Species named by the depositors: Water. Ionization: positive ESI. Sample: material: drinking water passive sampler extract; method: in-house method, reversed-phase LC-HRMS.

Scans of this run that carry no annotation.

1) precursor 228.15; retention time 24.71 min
1. 55.0531[472]
2. 77.0356[462]
3. 77.0381[502]
4. 81.0670[426]
5. 81.0696[407]
6. 91.0520[657]
7. 91.0547[673]
8. 93.0658[385]
9. 93.0685[556]
10. 105.0675[999]
11. 107.0831[545]
12. 115.0506[391]
13. 119.0834[978]
14. 128.0601[477]
15. 129.0661[519]
16. 131.0835[645]
17. 133.0988[611]
18. 142.0739[446]
19. 143.0814[500]
20. 145.0986[575]
21. 157.1002[430]
22. 161.0933[426]

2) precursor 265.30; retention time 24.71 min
1. 57.0691[623]
2. 105.0675[934]
3. 107.0845[818]
4. 119.0818[919]
5. 119.0849[898]
6. 125.0939[587]
7. 129.0645[536]
8. 129.0677[535]
9. 131.0803[674]
10. 131.0851[680]
11. 143.0797[626]
12. 143.0831[686]
13. 145.0986[746]
14. 147.1129[539]
15. 157.0985[795]
16. 159.0790[609]
17. 159.1109[676]
18. 159.1144[797]
19. 199.1093[544]
20. 235.1671[619]
21. 256.2958[999]
22. 256.3025[631]

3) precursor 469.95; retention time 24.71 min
1. 107.0831[338]
2. 109.0988[466]
3. 423.1975[344]
4. 437.1855[352]
5. 439.2280[337]
6. 439.2368[450]
7. 439.2839[329]
8. 441.2310[410]
9. 441.2517[356]
10. 443.1706[326]
11. 443.2445[341]
12. 445.1796[331]
13. 445.2152[478]
14. 447.2229[347]
15. 453.2222[325]
16. 455.2389[443]
17. 457.2390[344]
18. 459.2435[371]
19. 463.2778[540]
20. 463.2899[999]
21. 463.3050[382]
22. 464.2936[415]

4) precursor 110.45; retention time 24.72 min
1. 55.9337[797]
2. 56.9398[134]
3. 56.9419[82]
4. 57.9335[999]
5. 58.0640[773]
6. 59.0718[263]
7. 59.9294[368]
8. 62.9287[353]
9. 64.9255[92]
10. 65.0364[107]
11. 67.9335[86]
12. 71.9283[626]
13. 72.9355[701]
14. 77.0381[176]
15. 79.0522[126]
16. 80.0489[79]
17. 81.9365[536]
18. 83.9361[73]
19. 89.9382[129]
20. 91.0534[142]
21. 98.9582[120]
22. 98.9610[83]

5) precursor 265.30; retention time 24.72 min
1. 57.0681[539]
2. 91.0507[518]
3. 91.0534[564]
4. 105.0661[660]
5. 105.0689[999]
6. 107.0831[645]
7. 119.0818[986]
8. 128.0617[549]
9. 129.0677[542]
10. 131.0836[822]
11. 133.0988[608]
12. 143.0831[534]
13. 145.0986[691]
14. 155.0814[531]
15. 157.0967[630]
16. 157.1020[566]
17. 159.1144[691]
18. 171.1179[497]
19. 173.0922[509]
20. 197.1293[560]
21. 256.2958[783]
22. 256.3026[587]

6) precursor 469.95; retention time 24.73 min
1. 119.0818[241]
2. 173.1347[265]
3. 435.2445[224]
4. 439.2045[327]
5. 439.2310[227]
6. 439.2486[252]
7. 441.2192[396]
8. 441.2252[283]
9. 441.2605[271]
10. 443.2032[278]
11. 443.2357[274]
12. 447.2526[266]
13. 451.2369[237]
14. 451.2429[234]
15. 453.2521[257]
16. 459.2014[247]
17. 463.2657[291]
18. 463.2808[637]
19. 463.2899[999]
20. 463.3111[272]
21. 464.2906[255]
22. 465.2501[227]

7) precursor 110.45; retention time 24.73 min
1. 51.0214[80]
2. 53.0375[61]
3. 55.9337[728]
4. 56.9409[119]
5. 57.9335[999]
6. 58.0640[571]
7. 59.0718[254]
8. 59.9294[383]
9. 62.9276[323]
10. 64.9255[93]
11. 65.0376[89]
12. 67.9335[73]
13. 71.9283[534]
14. 72.9367[619]
15. 77.0369[163]
16. 79.0522[75]
17. 80.0489[67]
18. 81.9365[424]
19. 83.9361[64]
20. 89.9382[110]
21. 91.0520[131]
22. 98.9610[86]

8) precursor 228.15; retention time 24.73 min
1. 55.0531[631]
2. 77.0393[500]
3. 81.0670[489]
4. 91.0534[773]
5. 93.0685[679]
6. 105.0675[999]
7. 105.0704[925]
8. 115.0521[449]
9. 117.0697[518]
10. 119.0818[898]
11. 119.0849[882]
12. 128.0601[461]
13. 129.0677[551]
14. 131.0836[560]
15. 133.0988[645]
16. 143.0831[639]
17. 143.0865[511]
18. 145.0986[591]
19. 155.0832[486]
20. 157.0985[505]
21. 165.0661[596]
22. 195.1161[625]

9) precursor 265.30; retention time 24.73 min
1. 57.0681[626]
2. 91.0520[699]
3. 105.0689[901]
4. 107.0845[844]
5. 119.0834[980]
6. 119.0864[681]
7. 121.1003[591]
8. 131.0852[694]
9. 133.0972[723]
10. 143.0848[788]
11. 145.1003[853]
12. 157.0985[999]
13. 157.1020[667]
14. 159.1144[646]
15. 169.0982[715]
16. 169.1019[637]
17. 171.1124[613]
18. 171.1160[662]
19. 173.1292[679]
20. 183.1111[655]
21. 256.2958[780]
22. 256.3003[930]

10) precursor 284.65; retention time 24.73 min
1. 81.0683[423]
2. 105.0675[714]
3. 107.0845[387]
4. 117.0697[419]
5. 119.0834[809]
6. 119.0864[518]
7. 131.0836[514]
8. 133.0988[677]
9. 135.0805[398]
10. 145.0952[437]
11. 145.1020[399]
12. 155.0867[457]
13. 157.0985[612]
14. 157.1020[462]
15. 169.0982[999]
16. 169.1019[574]
17. 171.1142[453]
18. 181.0972[493]
19. 206.1051[423]
20. 223.1438[549]
21. 223.1501[412]
22. 247.1483[492]

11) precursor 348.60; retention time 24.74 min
1. 95.0851[499]
2. 105.0675[547]
3. 107.0831[599]
4. 109.0988[452]
5. 119.0849[999]
6. 121.0988[686]
7. 133.1021[545]
8. 145.1003[784]
9. 147.1146[446]
10. 157.1003[463]
11. 159.1144[645]
12. 169.0982[630]
13. 171.1142[527]
14. 171.1179[627]
15. 183.1111[453]
16. 199.1093[451]
17. 211.1461[450]
18. 213.1275[448]
19. 234.1585[572]
20. 328.3573[718]
21. 333.1984[593]
22. 333.2061[703]

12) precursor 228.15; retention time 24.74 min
1. 55.0531[471]
2. 77.0381[531]
3. 79.0522[554]
4. 91.0533[846]
5. 93.0684[569]
6. 105.0660[911]
7. 107.0845[538]
8. 119.0818[937]
9. 128.0600[513]
10. 129.0660[539]
11. 131.0835[607]
12. 133.0987[708]
13. 143.0814[540]
14. 143.0847[678]
15. 145.0968[609]
16. 155.0848[543]
17. 157.0966[511]
18. 157.1002[493]
19. 165.0678[588]
20. 169.1000[518]
21. 180.0878[514]
22. 195.1140[999]

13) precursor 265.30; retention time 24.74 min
1. 57.0680[677]
2. 95.0837[596]
3. 105.0660[915]
4. 105.0689[945]
5. 107.0830[662]
6. 119.0833[965]
7. 131.0835[888]
8. 133.0987[820]
9. 143.0814[697]
10. 145.0952[693]
11. 145.0985[913]
12. 157.0984[699]
13. 157.1037[669]
14. 159.1090[669]
15. 159.1125[668]
16. 159.1179[603]
17. 171.1123[585]
18. 171.1159[809]
19. 183.1148[595]
20. 187.1106[601]
21. 256.2957[999]
22. 256.3001[877]

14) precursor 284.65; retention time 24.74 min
1. 95.0850[439]
2. 105.0675[475]
3. 105.0703[431]
4. 107.0830[511]
5. 109.1002[429]
6. 119.0833[600]
7. 131.0851[495]
8. 143.0814[424]
9. 145.0968[421]
10. 145.1002[498]
11. 155.0831[534]
12. 157.0984[528]
13. 157.1037[507]
14. 169.0963[999]
15. 181.0990[522]
16. 197.1253[430]
17. 223.1415[664]
18. 223.1457[921]
19. 223.1499[537]
20. 223.1541[447]
21. 247.1460[611]
22. 247.1526[448]

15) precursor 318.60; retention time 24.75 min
1. 69.0675[430]
2. 95.0850[385]
3. 107.0845[392]
4. 109.0987[343]
5. 119.0787[356]
6. 119.0833[395]
7. 121.0647[360]
8. 121.0971[401]
9. 131.0835[352]
10. 131.0867[328]
11. 133.0971[395]
12. 143.0830[427]
13. 145.0985[449]
14. 145.1019[335]
15. 147.0787[442]
16. 157.0966[999]
17. 157.1019[407]
18. 159.1214[338]
19. 171.1159[453]
20. 183.1148[429]
21. 315.1870[386]
22. 315.1970[376]

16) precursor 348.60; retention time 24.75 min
1. 107.0830[522]
2. 119.0818[661]
3. 121.1002[495]
4. 133.0987[520]
5. 133.1020[516]
6. 135.0804[471]
7. 137.1277[480]
8. 137.1326[606]
9. 143.0830[518]
10. 145.0968[540]
11. 149.0947[649]
12. 157.0984[567]
13. 159.1143[782]
14. 171.1141[505]
15. 173.1291[487]
16. 197.1292[493]
17. 225.1277[554]
18. 234.1605[663]
19. 328.3521[678]
20. 328.3597[487]
21. 333.1956[548]
22. 333.2033[999]

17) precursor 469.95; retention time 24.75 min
1. 323.1552[164]
2. 323.1602[161]
3. 341.1715[148]
4. 438.1428[173]
5. 438.1516[158]
6. 438.1575[138]
7. 441.2279[138]
8. 441.2455[132]
9. 443.2295[160]
10. 443.2354[137]
11. 445.2209[139]
12. 451.2367[136]
13. 455.2387[196]
14. 455.2477[147]
15. 457.2238[133]
16. 463.2776[483]
17. 463.2896[999]
18. 463.2957[851]
19. 464.2813[157]
20. 464.2904[153]
21. 464.2995[235]
22. 467.2445[160]

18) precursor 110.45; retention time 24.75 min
1. 51.0224[75]
2. 55.9336[608]
3. 56.9408[108]
4. 56.9430[84]
5. 57.9335[999]
6. 58.0640[661]
7. 59.0717[202]
8. 59.9294[334]
9. 62.9276[288]
10. 64.9266[75]
11. 65.0364[70]
12. 67.9335[73]
13. 71.9294[534]
14. 72.9354[669]
15. 77.0368[170]
16. 77.0393[110]
17. 79.0534[86]
18. 80.0476[105]
19. 81.9364[505]
20. 89.9382[111]
21. 91.0520[160]
22. 105.0689[73]

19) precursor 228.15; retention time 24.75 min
1. 55.0541[500]
2. 77.0356[513]
3. 79.0522[519]
4. 81.0695[405]
5. 91.0520[633]
6. 93.0684[519]
7. 105.0675[999]
8. 107.0830[544]
9. 107.0859[455]
10. 119.0833[786]
11. 128.0600[463]
12. 128.0632[402]
13. 129.0676[580]
14. 131.0835[660]
15. 133.0987[473]
16. 142.0755[562]
17. 143.0830[695]
18. 145.0985[528]
19. 157.0984[602]
20. 159.1161[486]
21. 165.0660[476]
22. 195.1140[986]

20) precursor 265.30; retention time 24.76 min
1. 57.0691[476]
2. 105.0660[603]
3. 105.0689[840]
4. 107.0830[664]
5. 119.0833[900]
6. 119.0879[477]
7. 131.0851[632]
8. 133.0971[647]
9. 133.1004[550]
10. 142.0739[480]
11. 143.0830[818]
12. 145.0968[641]
13. 145.1019[524]
14. 155.0848[493]
15. 157.1002[999]
16. 159.1143[611]
17. 169.0963[640]
18. 169.1000[511]
19. 171.1123[773]
20. 173.1272[500]
21. 256.2934[760]
22. 256.2979[531]

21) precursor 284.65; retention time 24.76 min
1. 105.0689[458]
2. 119.0833[473]
3. 131.0819[408]
4. 133.0987[531]
5. 143.0814[419]
6. 143.0847[549]
7. 145.0985[407]
8. 155.0813[420]
9. 157.0984[549]
10. 159.1161[423]
11. 169.0981[999]
12. 169.1018[752]
13. 169.1055[465]
14. 171.1123[412]
15. 181.0990[529]
16. 181.1028[539]
17. 183.1167[477]
18. 195.1160[514]
19. 197.1233[497]
20. 223.1478[998]
21. 247.1393[442]
22. 247.1460[621]

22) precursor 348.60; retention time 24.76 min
1. 81.0683[539]
2. 105.0675[531]
3. 107.0830[878]
4. 107.0859[999]
5. 109.1002[588]
6. 119.0833[665]
7. 121.0971[602]
8. 131.0819[544]
9. 133.1004[561]
10. 137.1310[757]
11. 145.0985[672]
12. 145.1019[611]
13. 157.1002[637]
14. 161.0932[540]
15. 171.1141[706]
16. 223.1436[593]
17. 234.1605[633]
18. 328.3495[681]
19. 328.3546[752]
20. 333.1956[622]
21. 333.2007[779]
22. 333.2084[674]

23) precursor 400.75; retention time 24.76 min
1. 107.0845[419]
2. 109.0972[349]
3. 119.0802[362]
4. 119.0833[650]
5. 119.0864[360]
6. 121.0632[474]
7. 123.0796[504]
8. 133.0987[385]
9. 135.0772[385]
10. 135.0804[563]
11. 149.0929[371]
12. 161.0932[383]
13. 171.1159[380]
14. 173.0958[528]
15. 211.1072[364]
16. 355.1751[394]
17. 382.1149[535]
18. 382.1204[999]
19. 383.1886[374]
20. 387.1976[365]
21. 387.2087[694]
22. 393.1932[375]

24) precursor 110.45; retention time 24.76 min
1. 51.0224[82]
2. 55.0531[79]
3. 55.9336[647]
4. 56.9419[94]
5. 57.9335[999]
6. 58.0639[593]
7. 59.0717[303]
8. 59.9283[380]
9. 62.9275[329]
10. 65.0353[72]
11. 71.9282[504]
12. 72.9354[690]
13. 77.0368[163]
14. 77.0393[143]
15. 79.0509[69]
16. 79.0534[87]
17. 80.0476[100]
18. 81.9364[516]
19. 89.9382[104]
20. 91.0533[152]
21. 98.9596[81]
22. 105.0689[66]

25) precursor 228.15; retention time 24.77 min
1. 55.0531[562]
2. 77.0368[437]
3. 79.0522[467]
4. 81.0683[432]
5. 91.0520[566]
6. 91.0546[543]
7. 93.0671[503]
8. 105.0689[999]
9. 107.0830[458]
10. 119.0833[809]
11. 128.0584[421]
12. 129.0676[435]
13. 131.0835[543]
14. 133.0987[465]
15. 143.0830[507]
16. 145.0985[567]
17. 155.0831[434]
18. 165.0678[559]
19. 169.1000[502]
20. 180.0934[448]
21. 195.1140[869]
22. 222.1800[472]

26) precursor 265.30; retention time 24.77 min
1. 57.0691[577]
2. 91.0533[567]
3. 105.0646[606]
4. 105.0674[999]
5. 107.0830[657]
6. 119.0833[910]
7. 131.0835[647]
8. 133.0971[564]
9. 133.1004[846]
10. 143.0813[803]
11. 143.0847[751]
12. 145.0968[717]
13. 145.1036[607]
14. 157.0966[812]
15. 157.1002[808]
16. 157.1037[546]
17. 159.1125[578]
18. 169.0981[726]
19. 171.1141[709]
20. 247.1459[720]
21. 256.2934[737]
22. 256.3001[634]

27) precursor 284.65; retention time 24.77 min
1. 81.0695[483]
2. 105.0674[676]
3. 119.0833[456]
4. 135.1163[413]
5. 143.0830[489]
6. 145.0951[421]
7. 145.0985[609]
8. 157.0984[437]
9. 169.1000[929]
10. 169.1073[468]
11. 171.1141[551]
12. 181.0933[418]
13. 181.0971[499]
14. 181.1028[470]
15. 183.1148[472]
16. 195.1140[442]
17. 197.1312[419]
18. 223.1457[999]
19. 247.1481[689]
20. 271.1613[595]
21. 271.1660[627]
22. 271.1706[624]

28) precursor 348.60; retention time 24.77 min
1. 95.0850[535]
2. 105.0674[533]
3. 107.0845[524]
4. 109.0972[439]
5. 119.0833[640]
6. 121.0971[404]
7. 131.0819[409]
8. 133.0971[570]
9. 133.1004[441]
10. 137.1310[493]
11. 145.0968[461]
12. 145.1002[548]
13. 149.0912[453]
14. 149.0947[504]
15. 157.0984[703]
16. 171.1104[481]
17. 171.1178[487]
18. 187.1048[419]
19. 328.3596[999]
20. 333.1956[468]
21. 333.2007[650]
22. 333.2058[848]

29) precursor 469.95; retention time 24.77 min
1. 270.1359[173]
2. 270.1405[186]
3. 323.1602[185]
4. 341.1663[174]
5. 438.1486[595]
6. 438.1633[277]
7. 439.1454[164]
8. 441.2573[189]
9. 443.2354[194]
10. 445.2149[184]
11. 447.2731[183]
12. 453.2160[186]
13. 457.2208[188]
14. 459.2674[214]
15. 461.2401[165]
16. 463.2926[999]
17. 463.3108[270]
18. 464.2783[192]
19. 464.2843[280]
20. 464.2904[507]
21. 464.2964[282]
22. 467.2687[176]

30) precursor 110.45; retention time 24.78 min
1. 51.0224[90]
2. 55.0531[78]
3. 55.9336[778]
4. 56.9408[109]
5. 57.9335[999]
6. 58.0639[649]
7. 59.0717[220]
8. 59.9294[384]
9. 62.9275[332]
10. 64.9255[107]
11. 65.0387[96]
12. 67.9346[74]
13. 71.9282[597]
14. 72.9354[726]
15. 77.0381[213]
16. 79.0534[88]
17. 80.0476[91]
18. 81.9364[458]
19. 89.9382[119]
20. 91.0520[137]
21. 98.9568[67]
22. 98.9596[86]
